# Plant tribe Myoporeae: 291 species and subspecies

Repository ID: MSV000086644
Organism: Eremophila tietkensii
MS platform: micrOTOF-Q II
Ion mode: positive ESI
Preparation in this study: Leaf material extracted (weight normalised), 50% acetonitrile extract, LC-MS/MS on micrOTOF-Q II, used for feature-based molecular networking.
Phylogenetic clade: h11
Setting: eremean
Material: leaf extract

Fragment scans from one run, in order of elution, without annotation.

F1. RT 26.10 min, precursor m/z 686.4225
#m/z Abundance
685.431 100
685.698 5
686.441 51

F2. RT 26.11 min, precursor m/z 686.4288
#m/z Abundance
685.434 100
685.779 4
686.437 40
686.588 7

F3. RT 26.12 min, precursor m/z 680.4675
#m/z Abundance
495.258 4
551.313 14
552.317 3
607.395 31
608.398 15
609.384 3
663.452 100
663.661 7
664.458 52
665.450 8

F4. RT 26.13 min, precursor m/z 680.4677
#m/z Abundance
328.264 3
551.332 8
552.325 5
607.385 43
608.394 15
609.407 3
663.454 100
664.455 57
665.464 11

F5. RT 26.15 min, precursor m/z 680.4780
#m/z Abundance
495.252 3
551.333 7
552.328 4
607.394 29
608.393 16
609.407 2
663.449 100
663.662 2
664.449 43
665.441 8

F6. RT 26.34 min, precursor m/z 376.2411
#m/z Abundance
292.208 92
293.183 47
302.191 100
302.239 44
358.245 27

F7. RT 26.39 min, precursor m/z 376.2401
#m/z Abundance
107.074 35
125.081 43
209.126 42
275.170 50
292.213 71
293.184 70
302.196 100
303.194 59

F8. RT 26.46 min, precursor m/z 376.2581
#m/z Abundance
209.133 6
266.083 5
275.179 5
281.067 7
292.198 17
293.191 9
302.181 13
302.246 10
303.249 6
376.259 100

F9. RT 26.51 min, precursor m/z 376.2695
#m/z Abundance
275.176 27
292.208 67
293.186 100
302.185 57
303.207 32
358.246 22

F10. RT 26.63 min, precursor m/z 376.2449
#m/z Abundance
209.122 34
275.174 46
292.201 61
293.185 75
294.227 30
302.185 100

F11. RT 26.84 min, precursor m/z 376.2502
#m/z Abundance
292.199 84
292.246 47
293.183 44
302.182 100

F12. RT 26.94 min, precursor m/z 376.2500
#m/z Abundance
275.172 37
292.198 70
293.185 72
302.189 100
303.191 27
